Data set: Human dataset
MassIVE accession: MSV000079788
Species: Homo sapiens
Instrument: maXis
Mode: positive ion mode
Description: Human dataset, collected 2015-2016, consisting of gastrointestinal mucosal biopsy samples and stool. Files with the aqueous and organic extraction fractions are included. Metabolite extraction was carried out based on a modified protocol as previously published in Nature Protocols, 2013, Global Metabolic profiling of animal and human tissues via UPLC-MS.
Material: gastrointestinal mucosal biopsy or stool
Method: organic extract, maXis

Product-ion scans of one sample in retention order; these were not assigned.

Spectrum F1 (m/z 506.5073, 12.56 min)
Product m/z	I(rel)
103.070	76
114.109	91
115.085	77
137.100	55
137.137	71
169.034	67
181.021	71
184.078	56
233.250	73
236.278	119
238.261	268
239.254	54
249.128	52
250.261	1000
251.261	178
252.272	50
253.239	75
258.175	63
264.275	88
268.211	61
268.276	263
269.286	81
270.279	75
282.281	52
414.256	47
476.306	80
476.501	72
506.511	71

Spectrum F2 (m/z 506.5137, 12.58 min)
Product m/z	I(rel)
238.266	130
250.263	1000
251.268	170
256.277	53
264.279	92
268.274	128
269.277	53
282.293	66

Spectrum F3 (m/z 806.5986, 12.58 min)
Product m/z	I(rel)
146.989	191
184.082	1000
185.084	56
601.544	59
623.525	143
624.529	56
747.522	123
748.528	50
806.597	168

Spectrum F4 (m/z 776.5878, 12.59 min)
Product m/z	I(rel)
95.092	65
105.076	75
121.108	67
123.122	63
131.092	91
133.108	68
146.989	70
147.123	83
184.082	550
185.083	64
201.175	75
292.313	82
305.298	98
337.285	95
339.302	82
361.289	300
385.292	241
387.305	1000
387.364	64
388.311	345
389.314	159
390.295	217
391.293	78
589.545	115
597.516	79
635.562	75
636.568	77
637.576	61

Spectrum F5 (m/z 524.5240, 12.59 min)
Product m/z	I(rel)
238.264	106
250.264	1000
251.268	172
264.280	124
268.274	152

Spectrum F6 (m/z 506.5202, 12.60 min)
Product m/z	I(rel)
238.266	182
250.268	1000
251.270	255
264.282	131
268.277	124
269.283	70
365.289	41

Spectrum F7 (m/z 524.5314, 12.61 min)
Product m/z	I(rel)
238.266	124
250.267	1000
251.271	206
256.277	54
264.283	122
268.278	194

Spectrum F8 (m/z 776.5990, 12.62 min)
Product m/z	I(rel)
105.078	91
133.108	101
136.125	73
137.103	75
146.995	122
149.142	148
173.145	76
184.085	703
185.089	145
203.189	82
204.197	72
292.316	98
339.308	78
361.292	439
362.297	118
385.296	187
386.295	92
387.311	1000
388.311	408
389.324	184
390.298	217
391.302	82
575.533	79
597.516	85
635.569	144
637.583	226
721.510	94
774.592	76

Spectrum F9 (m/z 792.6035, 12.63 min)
Product m/z	I(rel)
184.086	1000
185.089	72
267.288	45
341.326	45
605.587	171
606.588	85
651.574	528
652.576	214
653.582	74

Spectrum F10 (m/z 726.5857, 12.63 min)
Product m/z	I(rel)
95.094	70
105.078	52
107.093	70
109.109	132
123.126	50
135.127	65
147.128	75
155.023	53
163.163	67
203.194	126
266.301	50
269.242	73
279.285	176
292.318	56
337.295	1000
338.298	268
339.309	303
361.296	566
362.301	104
363.309	79
364.284	157
365.284	69
390.300	179
391.302	69
392.317	54
585.556	96
586.563	98
589.555	162

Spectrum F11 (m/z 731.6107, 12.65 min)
Product m/z	I(rel)
97.109	64
109.110	122
121.108	53
122.112	62
123.127	80
135.126	93
147.127	61
149.142	88
155.020	75
163.162	56
184.086	604
185.091	60
253.267	57
263.259	87
265.270	69
294.335	129
337.296	265
338.301	170
339.310	1000
340.311	190
368.343	62
390.299	79
391.305	60
392.315	240
587.581	60
588.582	74
589.555	508
590.558	242

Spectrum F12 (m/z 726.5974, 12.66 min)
Product m/z	I(rel)
107.096	44
109.111	71
119.097	89
121.111	69
123.127	44
133.114	49
135.129	77
147.130	97
175.164	96
203.197	72
263.257	51
266.306	88
279.289	58
292.322	82
305.308	63
306.307	47
337.301	1000
338.304	220
339.315	239
340.319	62
361.303	498
362.306	80
363.316	113
364.291	135
365.292	60
390.306	219
585.569	117
589.561	109

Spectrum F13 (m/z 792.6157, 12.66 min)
Product m/z	I(rel)
184.089	1000
185.092	101
605.594	178
606.599	88
651.583	502
652.586	205
653.590	68
789.677	41

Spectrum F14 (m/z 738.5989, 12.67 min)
Product m/z	I(rel)
91.064	98
95.094	94
119.094	158
121.109	125
125.109	94
129.065	135
131.102	100
133.116	94
145.115	93
149.144	109
163.162	136
171.132	198
184.088	464
189.178	129
203.200	195
245.248	141
269.247	169
270.256	96
280.323	167
293.307	239
330.307	114
361.301	1000
362.306	560
378.308	554
379.306	177
452.348	103
599.541	229
601.564	879

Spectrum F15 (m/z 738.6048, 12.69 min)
Product m/z	I(rel)
97.071	90
111.091	72
117.081	129
121.113	136
131.102	82
133.112	105
135.130	115
143.100	111
151.163	86
155.021	76
184.091	487
185.093	89
189.176	74
203.196	120
263.256	137
265.273	95
265.325	76
269.249	95
293.307	238
330.301	89
361.306	1000
362.308	351
378.308	191
379.324	92
380.317	89
452.346	75
597.570	196
601.570	457

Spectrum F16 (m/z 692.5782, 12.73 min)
Product m/z	I(rel)
96.096	136
98.080	121
109.118	148
110.975	106
142.114	121
155.194	142
165.173	108
183.953	123
184.089	572
185.095	133
213.911	114
239.257	392
240.258	110
242.113	178
255.151	123
282.305	189
300.306	112
313.302	114
314.303	112
316.308	114
328.219	119
338.293	121
349.246	119
531.517	108
551.547	1000
552.549	390
648.483	110
648.635	110

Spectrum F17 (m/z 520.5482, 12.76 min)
Product m/z	I(rel)
92.916	73
110.105	67
135.126	68
137.146	74
154.105	81
184.089	81
191.020	88
252.142	82
252.289	81
255.191	71
256.279	126
262.286	73
264.292	1000
265.293	287
266.744	64
267.303	63
269.188	65
271.155	63
277.185	71
282.302	327
321.322	74
387.177	73
408.430	72
475.041	71
491.524	69
517.366	69
518.372	82
520.547	71

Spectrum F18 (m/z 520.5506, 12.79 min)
Product m/z	I(rel)
252.289	114
253.292	60
264.291	1000
265.294	167
282.301	207

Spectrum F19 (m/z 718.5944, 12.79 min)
Product m/z	I(rel)
184.090	114
239.258	60
265.274	86
308.319	55
339.317	60
577.564	1000
578.567	336
579.570	92

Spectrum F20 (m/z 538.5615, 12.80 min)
Product m/z	I(rel)
252.290	112
264.292	1000
265.294	184
282.303	162

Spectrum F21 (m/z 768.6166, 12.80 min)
Product m/z	I(rel)
119.096	44
133.112	53
184.090	993
185.094	58
203.197	129
267.291	50
330.306	107
341.333	481
342.336	144
361.302	59
395.348	49
627.584	1000
628.587	404
629.589	136

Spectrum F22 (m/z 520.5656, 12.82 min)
Product m/z	I(rel)
252.295	105
264.297	1000
265.300	171
282.309	125

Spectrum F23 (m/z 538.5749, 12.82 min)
Product m/z	I(rel)
252.296	262
253.299	40
264.299	1000
265.301	448
282.310	368
283.313	67
520.563	54

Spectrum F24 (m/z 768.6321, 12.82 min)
Product m/z	I(rel)
119.099	41
131.100	40
133.115	64
147.133	56
184.093	787
185.097	67
203.200	83
267.296	46
269.255	54
330.312	67
341.339	360
342.342	136
361.310	82
627.597	1000
628.601	577
629.604	157

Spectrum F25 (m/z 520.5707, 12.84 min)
Product m/z	I(rel)
252.297	131
264.299	1000
265.302	224
282.311	159

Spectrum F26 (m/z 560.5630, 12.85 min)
Product m/z	I(rel)
133.077	16
175.163	21
211.855	23
222.150	24
243.123	22
262.742	20
264.304	28
308.370	15
340.173	19
420.181	24
459.263	15
489.454	30
504.570	31
528.495	27
532.487	30
542.545	17
543.560	18
557.527	19
557.827	14
558.560	15
560.562	1000

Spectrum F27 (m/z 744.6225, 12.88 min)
Product m/z	I(rel)
109.113	43
184.092	908
185.096	88
265.281	109
266.279	41
308.326	54
340.324	47
601.581	103
602.573	57
603.589	1000
604.595	411
605.602	309
606.607	123
742.648	44

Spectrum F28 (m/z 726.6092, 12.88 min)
Product m/z	I(rel)
105.083	154
123.127	154
133.111	145
135.132	534
147.134	345
149.098	147
175.169	252
182.113	161
203.199	202
261.279	221
266.313	436
292.334	262
308.323	145
335.291	187
337.307	1000
338.310	293
339.320	358
361.308	959
362.312	191
363.324	651
364.294	295
365.305	156
390.314	642
605.426	156
623.466	152
661.496	293
679.514	236
679.551	145

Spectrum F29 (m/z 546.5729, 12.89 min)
Product m/z	I(rel)
95.074	70
102.137	150
121.113	75
177.180	150
208.858	68
230.145	59
247.270	78
250.277	134
252.281	63
262.275	1000
263.285	95
264.291	269
265.295	152
273.146	88
277.285	58
280.165	59
280.289	145
282.287	75
282.311	74
284.321	67
294.314	79
307.140	63
419.277	78
528.576	64
529.551	58
531.527	68
544.474	64
546.571	108

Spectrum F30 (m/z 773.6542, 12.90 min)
Product m/z	I(rel)
119.094	48
125.014	75
184.091	1000
185.096	85
186.094	51
342.340	100
385.311	234
386.320	41
392.323	103
393.332	47
628.588	70
629.600	135
631.613	47
773.657	53

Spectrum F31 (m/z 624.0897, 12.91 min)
Product m/z	I(rel)
394.004	61
456.026	48
476.033	40
478.033	66
540.054	152
558.065	51
622.084	1000

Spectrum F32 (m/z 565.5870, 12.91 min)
Product m/z	I(rel)
250.277	105
252.292	45
262.278	1000
263.281	254
264.294	367
265.296	71
280.289	159
282.303	48
546.574	45

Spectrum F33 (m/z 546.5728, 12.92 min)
Product m/z	I(rel)
93.075	58
94.075	56
107.096	61
108.090	56
124.135	53
131.096	50
135.134	56
148.050	55
150.177	75
163.162	65
173.050	54
204.204	56
250.278	123
251.291	56
252.290	128
262.277	1000
263.279	126
264.293	784
264.819	54
265.293	109
280.293	212
281.289	53
282.303	141
291.256	81
335.256	57
399.303	57
508.308	81
516.565	70

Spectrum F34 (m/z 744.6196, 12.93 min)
Product m/z	I(rel)
121.114	46
135.130	51
184.091	454
265.277	94
308.320	76
339.319	57
603.586	1000
604.590	587
605.597	169
606.604	47

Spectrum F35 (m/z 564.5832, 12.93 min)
Product m/z	I(rel)
250.276	109
252.292	94
262.277	1000
263.280	190
264.293	755
265.297	115
280.288	123
282.305	154
283.309	42
546.570	62

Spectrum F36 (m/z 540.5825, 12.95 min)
Product m/z	I(rel)
109.112	71
252.293	88
253.295	40
254.308	110
256.287	437
257.291	122
264.293	1000
265.296	255
266.309	428
267.312	125
282.305	190
283.306	49
284.322	819
285.323	125
302.333	146
504.555	82
522.570	898
523.573	269
524.576	61
525.585	40
540.584	47

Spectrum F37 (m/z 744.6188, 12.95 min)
Product m/z	I(rel)
109.113	48
123.129	54
135.131	42
151.163	50
184.090	260
265.279	116
308.326	80
339.319	70
603.588	1000
604.589	535
605.599	105
606.598	56

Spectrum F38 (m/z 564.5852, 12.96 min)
Product m/z	I(rel)
96.038	42
250.280	94
252.293	89
262.277	657
263.280	171
264.292	1000
265.296	251
280.290	236
282.303	155
283.306	68
528.559	55
546.578	78

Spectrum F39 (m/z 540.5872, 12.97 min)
Product m/z	I(rel)
109.112	41
254.310	98
256.289	604
257.292	87
264.294	94
266.311	484
267.314	108
284.323	876
285.326	166
302.335	138
504.562	83
505.563	46
522.575	1000
523.577	322
524.579	55
540.588	47

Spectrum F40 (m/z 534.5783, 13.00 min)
Product m/z	I(rel)
109.114	153
119.019	80
134.845	71
162.153	73
207.159	69
221.252	72
235.233	76
248.102	81
252.293	225
256.290	75
259.010	92
261.283	103
264.294	848
265.303	92
266.312	128
278.311	1000
279.316	369
280.293	414
281.294	84
282.311	92
296.324	228
297.329	96
298.335	84
302.338	91
322.310	71
390.252	83
522.630	76
523.589	73

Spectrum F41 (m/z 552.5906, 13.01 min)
Product m/z	I(rel)
264.298	178
265.299	41
266.312	114
278.314	1000
279.317	223
296.325	199
297.328	50

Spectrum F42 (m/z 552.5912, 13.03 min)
Product m/z	I(rel)
250.280	44
252.295	118
253.300	42
256.287	47
264.296	905
265.301	125
266.309	158
278.314	1000
279.317	262
282.308	136
283.311	42
296.327	134
297.329	46
534.571	56

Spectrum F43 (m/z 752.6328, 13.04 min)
Product m/z	I(rel)
74.032	92
88.037	96
95.091	81
105.081	127
107.099	111
120.106	90
121.116	82
123.131	100
149.123	85
177.189	86
179.194	98
184.086	93
187.168	82
227.229	86
266.312	150
267.317	202
279.301	81
280.301	93
293.343	85
316.346	93
333.320	87
362.312	85
363.323	184
364.303	149
387.329	157
389.342	1000
390.347	238
392.331	202

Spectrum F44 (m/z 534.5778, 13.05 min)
Product m/z	I(rel)
250.279	192
251.280	82
252.296	121
253.293	49
264.295	1000
265.300	149
278.311	165
279.314	74
282.309	117
296.331	50
504.563	45

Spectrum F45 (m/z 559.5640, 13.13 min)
Product m/z	I(rel)
133.096	71
150.118	72
209.170	41
248.292	62
264.291	45
278.303	41
294.186	45
298.329	45
308.272	53
319.318	34
329.312	33
330.280	44
339.318	51
380.389	58
381.017	58
429.290	50
461.303	41
464.695	40
483.562	46
539.349	98
556.504	42
557.367	51
557.419	35
557.499	40
557.667	51
559.564	1000

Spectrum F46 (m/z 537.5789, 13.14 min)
Product m/z	I(rel)
48.951	90
109.109	74
136.138	93
156.196	100
186.089	69
209.245	65
226.079	76
236.254	81
254.289	152
262.276	85
264.290	956
265.289	131
268.323	100
281.316	255
282.305	1000
283.305	353
284.316	80
299.331	345
300.339	71
327.374	78
427.928	66
443.424	66
449.253	74
502.541	121
503.539	79
520.562	73
522.561	109
535.374	170

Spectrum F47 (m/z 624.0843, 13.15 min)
Product m/z	I(rel)
476.037	45
478.029	67
540.050	151
558.065	45
622.082	1000

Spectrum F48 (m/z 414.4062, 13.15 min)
Product m/z	I(rel)
122.983	88
139.055	66
151.094	73
172.136	95
184.085	50
189.103	50
211.037	51
223.171	88
225.087	50
233.181	44
237.153	64
272.189	101
313.779	83
321.185	94
326.713	119
329.139	69
342.335	53
348.237	78
352.195	57
357.794	73
367.256	59
368.228	57
372.091	73
387.294	94
405.106	44
412.113	64
412.395	149
414.410	1000

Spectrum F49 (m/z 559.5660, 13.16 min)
Product m/z	I(rel)
141.105	9
247.285	15
248.268	9
264.292	9
280.291	9
305.119	9
322.402	9
331.047	12
332.260	11
348.149	10
369.413	9
377.437	11
408.081	11
409.307	9
423.152	9
428.233	10
444.900	9
458.057	10
482.471	9
488.106	9
516.745	10
531.205	12
537.519	10
552.975	9
555.179	10
556.541	8
557.627	10
559.565	1000

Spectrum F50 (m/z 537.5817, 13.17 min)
Product m/z	I(rel)
264.292	90
281.319	217
282.305	1000
283.308	197
299.334	200
300.334	67
535.374	41

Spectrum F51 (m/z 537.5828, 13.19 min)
Product m/z	I(rel)
264.294	189
281.321	251
282.305	1000
283.309	151
299.334	281
300.335	49
535.373	47
